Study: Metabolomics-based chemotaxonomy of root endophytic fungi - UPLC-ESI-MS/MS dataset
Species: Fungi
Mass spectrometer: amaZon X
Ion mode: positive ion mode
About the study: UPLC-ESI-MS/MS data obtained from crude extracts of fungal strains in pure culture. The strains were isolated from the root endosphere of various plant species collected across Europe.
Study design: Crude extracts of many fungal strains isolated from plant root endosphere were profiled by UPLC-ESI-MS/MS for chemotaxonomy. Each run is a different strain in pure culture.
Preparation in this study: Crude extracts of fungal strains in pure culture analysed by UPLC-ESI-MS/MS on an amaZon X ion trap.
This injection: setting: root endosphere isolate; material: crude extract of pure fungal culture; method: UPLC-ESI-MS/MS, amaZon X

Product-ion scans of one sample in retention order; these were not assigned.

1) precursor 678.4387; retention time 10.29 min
232.082=70
418.342=29
447.219=48
565.290=54
606.332=53
620.283=268
621.282=74
634.312=42
641.338=84
658.416=327
659.404=488
660.301=1000
661.314=421
662.343=98

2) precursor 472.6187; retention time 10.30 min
248.051=24
274.046=31
291.148=54
296.273=26
316.116=93
317.099=38
401.231=27
438.355=78
440.270=67
453.266=26
453.477=33
454.288=1000
455.270=539
456.271=192

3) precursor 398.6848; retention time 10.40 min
296.347=76
338.337=984
339.366=309
340.326=36
350.319=37
351.309=31
352.209=32
362.301=29
365.157=24
368.371=29
379.325=63
380.316=1000
381.347=296
382.366=61

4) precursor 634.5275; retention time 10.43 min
218.118=116
308.153=302
309.160=47
336.143=870
337.147=156
354.163=63
421.226=412
422.224=103
449.222=230
521.224=1000
522.251=187
523.257=49
549.256=616
550.219=177

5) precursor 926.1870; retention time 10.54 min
286.185=40
399.276=81
400.107=28
444.955=26
445.960=21
499.194=171
500.180=38
585.293=53
612.287=1000
613.299=288
707.071=28
708.123=31

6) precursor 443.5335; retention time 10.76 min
153.021=48
167.038=737
168.050=83
169.059=26
189.066=20
195.127=22
223.129=31
249.082=73
393.245=29
424.377=131
425.294=1000
426.324=303
427.249=39

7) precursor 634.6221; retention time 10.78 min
218.092=74
308.110=340
336.138=594
337.183=151
421.228=375
449.231=213
507.214=97
521.226=1000
522.208=194
549.235=484
616.284=80
617.252=131
626.288=366
627.262=247

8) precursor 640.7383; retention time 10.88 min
186.086=112
196.112=1000
197.136=105
214.106=547
215.128=63
314.118=53
427.240=304
428.278=64
445.197=29
527.232=391
528.280=116
611.991=36
612.336=132
613.352=29

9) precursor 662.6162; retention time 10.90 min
218.083=117
236.115=36
254.048=23
336.130=928
337.152=233
338.174=28
354.150=89
449.236=237
450.245=95
549.242=1000
550.315=202
551.297=55

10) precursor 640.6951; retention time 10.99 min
186.143=46
196.113=1000
197.088=77
214.090=456
215.114=46
268.034=54
314.114=38
427.241=248
428.303=68
445.141=30
512.288=28
527.265=415
528.288=55
612.299=199

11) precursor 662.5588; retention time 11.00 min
218.087=123
219.098=23
236.059=59
336.139=935
337.091=134
354.120=134
449.241=333
450.224=96
467.260=32
549.247=1000
550.223=188
551.286=28
644.341=42

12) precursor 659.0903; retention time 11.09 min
303.347=21
640.348=1000
641.285=421
642.348=134

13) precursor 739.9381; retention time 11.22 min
345.929=511
379.210=429
399.149=528
427.210=373
449.178=1000
483.146=362
499.123=496
499.994=828
539.898=395
555.664=702
592.147=567
641.427=378
692.366=626
697.053=757

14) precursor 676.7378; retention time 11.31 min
218.133=131
336.158=867
337.153=178
350.187=436
351.148=90
354.167=80
368.165=44
449.270=148
463.254=313
464.255=91
549.281=519
550.257=116
563.262=1000
564.253=276

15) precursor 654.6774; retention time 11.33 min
196.128=1000
197.092=62
210.164=888
214.100=570
228.141=276
328.173=99
427.250=204
441.265=351
442.324=53
527.233=175
528.236=61
541.282=481
542.258=174
626.364=238

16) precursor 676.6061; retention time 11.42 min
218.097=162
232.030=104
336.131=1000
337.126=218
350.139=492
351.174=105
354.103=104
449.237=172
463.245=340
464.314=72
549.262=458
550.314=119
563.246=974
564.264=319

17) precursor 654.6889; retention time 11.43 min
196.123=867
210.116=1000
211.106=56
214.088=484
215.109=57
228.113=160
314.157=75
427.287=78
441.241=344
442.299=56
527.284=164
541.254=416
542.241=96
626.297=176

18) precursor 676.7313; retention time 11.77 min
218.130=118
336.129=928
337.137=141
350.141=590
351.182=78
354.175=79
449.216=100
463.256=272
464.201=73
549.216=464
550.289=98
563.268=1000
564.257=257
565.286=70

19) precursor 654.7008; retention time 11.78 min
196.117=818
197.202=94
210.118=1000
211.153=126
214.115=343
215.137=81
228.164=242
314.141=68
427.227=116
441.276=171
527.227=252
541.285=512
542.272=126
626.306=131

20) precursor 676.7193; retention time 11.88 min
218.112=98
232.123=63
336.154=801
337.143=152
350.146=459
351.191=106
354.171=70
368.181=55
449.251=142
463.278=229
549.281=416
550.283=111
563.272=1000
564.269=229

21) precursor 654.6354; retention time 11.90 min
196.124=1000
197.145=98
210.120=992
211.134=122
214.111=448
228.113=288
427.208=154
441.239=236
527.210=183
528.314=87
541.284=372
542.225=142
626.296=214
627.354=71

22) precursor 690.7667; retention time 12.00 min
218.060=98
232.087=176
336.136=520
337.162=89
350.150=1000
351.138=173
354.140=75
368.110=119
463.239=184
477.259=167
563.266=865
564.233=165
577.291=530
578.218=124

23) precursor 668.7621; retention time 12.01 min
196.132=220
200.067=59
210.151=1000
211.127=126
214.083=111
228.120=353
441.219=231
442.131=40
455.256=109
541.270=290
542.290=128
555.256=130
556.288=87
640.261=143

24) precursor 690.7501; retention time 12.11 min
232.056=122
250.124=63
336.130=410
337.113=74
350.178=1000
351.166=234
368.152=99
463.234=254
464.243=61
477.287=193
563.274=849
564.263=225
577.223=537
578.281=133

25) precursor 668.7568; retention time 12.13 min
196.131=184
210.128=1000
211.141=89
214.044=145
228.106=312
229.139=46
314.224=45
441.234=88
455.233=83
459.185=36
541.299=267
542.291=115
555.295=100
640.403=101

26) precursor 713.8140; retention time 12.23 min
210.138=244
211.126=28
214.155=27
228.128=62
441.291=21
459.236=34
541.351=44
640.314=36
668.351=1000
669.355=317
670.309=40

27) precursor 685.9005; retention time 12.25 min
210.141=29
640.337=42
668.391=1000
669.330=364
670.350=38

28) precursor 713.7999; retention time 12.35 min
210.128=177
214.164=33
228.124=43
441.275=36
541.249=43
640.151=23
640.379=23
667.890=45
668.338=1000
669.319=301
670.378=51

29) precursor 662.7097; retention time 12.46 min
218.052=76
334.072=51
335.159=129
336.133=368
416.230=75
434.251=904
435.274=207
449.293=234
450.250=57
548.274=1000
549.242=580
550.283=89
563.236=117
634.353=79

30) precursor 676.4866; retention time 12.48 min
336.157=925
337.155=182
350.170=430
354.202=165
448.318=206
449.224=188
463.272=322
549.264=414
562.311=287
563.272=1000
564.307=225
576.300=153
589.328=184
668.364=550

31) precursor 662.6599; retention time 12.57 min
218.082=59
336.168=365
349.156=81
354.176=56
416.259=60
434.254=912
435.202=186
449.289=160
463.299=69
530.298=66
548.281=1000
549.255=602
550.261=124
577.261=102

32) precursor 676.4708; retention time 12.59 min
232.096=148
336.169=873
350.164=464
448.245=413
449.272=259
463.273=228
543.306=220
549.288=362
550.268=170
562.285=474
563.245=1000
564.203=204
576.290=213
589.225=174

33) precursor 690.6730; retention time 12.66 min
232.106=175
336.142=528
337.144=120
350.150=1000
351.211=206
368.148=106
417.311=80
463.214=269
464.263=73
477.282=170
563.287=831
564.255=284
577.299=594
578.263=91

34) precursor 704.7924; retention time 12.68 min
232.131=191
233.147=32
250.193=43
350.176=940
351.168=168
352.193=30
364.194=78
368.173=110
477.287=282
478.247=69
577.266=1000
578.287=277
579.284=35
591.290=64

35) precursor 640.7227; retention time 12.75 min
414.243=77
415.249=42
442.218=540
443.057=127
443.266=98
444.182=41
445.273=46
540.346=34
540.646=51
541.249=1000
542.208=240
612.333=123
613.362=62
614.391=27

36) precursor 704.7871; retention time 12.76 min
232.126=168
250.136=28
350.185=875
351.204=158
352.076=21
364.211=70
368.220=65
477.302=249
478.268=71
495.318=20
577.283=1000
578.276=198
579.265=40
591.291=52

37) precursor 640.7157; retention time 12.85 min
196.192=56
210.206=62
414.289=101
415.231=62
431.290=50
442.244=568
443.224=232
445.302=55
540.532=36
541.262=1000
542.202=204
612.352=142
613.347=59
622.548=68

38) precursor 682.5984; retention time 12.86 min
200.115=40
210.130=1000
211.117=66
224.157=30
228.116=337
328.192=99
454.972=35
455.270=172
473.240=34
555.309=296
556.305=123
654.468=45
676.383=147
677.334=192

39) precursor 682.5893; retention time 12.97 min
200.097=56
210.089=1000
211.116=94
224.129=29
228.099=387
229.144=25
328.105=45
455.229=244
456.127=31
469.234=26
472.888=23
555.284=327
556.264=95
654.393=102

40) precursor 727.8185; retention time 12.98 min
210.124=194
211.106=31
228.111=47
368.322=21
455.225=38
555.278=76
556.319=35
682.347=1000
683.337=288
684.362=43

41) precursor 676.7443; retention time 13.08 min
232.125=55
303.168=48
349.210=86
402.257=65
417.268=42
448.253=962
449.246=253
463.298=123
562.285=1000
563.272=289
564.322=42
577.298=108
591.254=45
648.386=71

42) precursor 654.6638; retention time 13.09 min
210.128=1000
211.146=116
346.186=47
445.253=903
446.256=193
456.210=136
457.280=51

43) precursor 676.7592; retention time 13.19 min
232.105=66
291.132=62
303.201=53
349.212=102
402.255=61
430.255=51
448.256=677
449.243=214
463.245=72
562.296=1000
563.258=329
564.270=54
577.277=102
648.294=50

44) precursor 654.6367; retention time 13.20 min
210.112=1000
211.171=127
346.186=57
445.233=914
446.239=151
456.209=195
457.232=44

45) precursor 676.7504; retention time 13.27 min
232.063=55
303.140=49
349.227=139
353.171=63
430.262=45
448.252=874
449.258=225
463.274=88
562.303=1000
563.311=294
577.277=127
578.286=55
591.289=62
648.364=61

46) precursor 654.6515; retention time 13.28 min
210.118=1000
211.103=126
346.215=24
444.843=21
445.265=903
446.209=169
456.242=148
457.252=21

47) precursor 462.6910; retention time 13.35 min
148.067=211
149.106=59
150.035=21
166.066=1000
167.033=143
167.958=23

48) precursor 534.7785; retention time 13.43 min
206.064=57
502.396=1000
503.351=467
504.367=101

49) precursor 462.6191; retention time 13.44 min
148.035=279
149.095=37
166.054=1000
167.067=174
246.928=34
336.147=24
412.709=30
415.259=26
417.209=21
446.311=64

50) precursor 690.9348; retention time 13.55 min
232.181=43
317.231=43
363.280=89
444.284=58
462.301=785
463.267=235
464.294=43
477.300=78
576.319=1000
577.281=333
578.275=63
591.304=120
605.260=34
662.398=55

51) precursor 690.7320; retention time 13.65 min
317.191=63
349.163=46
363.193=77
444.297=96
462.305=979
463.281=247
464.275=54
477.280=83
576.323=1000
577.299=297
578.303=70
591.277=63
605.255=40
662.370=85

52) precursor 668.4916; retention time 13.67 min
210.121=859
211.135=94
224.118=399
225.136=37
346.153=115
347.116=38
360.154=40
445.316=157
456.213=184
457.317=43
459.302=1000
460.244=303
569.202=34
649.629=41

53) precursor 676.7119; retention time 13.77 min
232.119=76
336.190=112
349.209=136
350.196=66
430.220=50
448.255=730
449.262=212
463.267=126
562.276=1000
563.252=371
564.305=79
577.308=108
591.264=79
648.365=90

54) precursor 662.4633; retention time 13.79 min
218.105=149
236.163=43
336.134=802
337.136=177
354.151=111
355.158=34
449.240=333
450.244=56
542.323=42
549.249=1000
550.236=222
551.266=92
607.275=29
643.369=34

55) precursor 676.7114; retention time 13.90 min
232.105=92
336.167=164
349.199=113
350.171=100
448.260=1000
449.277=250
463.222=202
464.267=71
549.255=64
562.321=954
563.299=526
564.310=84
577.243=117
648.365=86

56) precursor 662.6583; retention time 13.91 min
218.088=140
336.161=958
337.144=177
354.277=195
366.115=113
449.259=421
450.269=74
549.243=1000
550.249=261
551.292=75
608.459=72
626.399=95
644.455=410
645.465=170

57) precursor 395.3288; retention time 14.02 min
227.112=178
251.153=269
268.032=129
269.171=383
293.203=286
296.338=268
307.194=211
311.233=631
312.192=126
337.234=122
375.248=265
376.277=412
377.308=1000
378.317=757

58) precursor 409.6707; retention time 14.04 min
189.087=155
229.063=145
269.149=118
283.180=276
284.104=175
285.140=1000
286.146=196
296.284=321
297.169=196
339.150=333
390.346=185
391.247=214
392.320=224
393.195=190

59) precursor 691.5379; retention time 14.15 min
232.093=75
251.081=53
349.165=167
350.183=91
365.167=135
462.312=89
463.285=955
464.280=286
479.281=74
563.324=62
576.243=50
577.279=1000
578.279=358
579.269=58

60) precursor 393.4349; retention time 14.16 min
113.082=87
148.980=1000
150.010=126
166.977=250
167.993=22
260.018=93
260.760=177
279.081=421
280.028=70
281.103=416
282.133=27
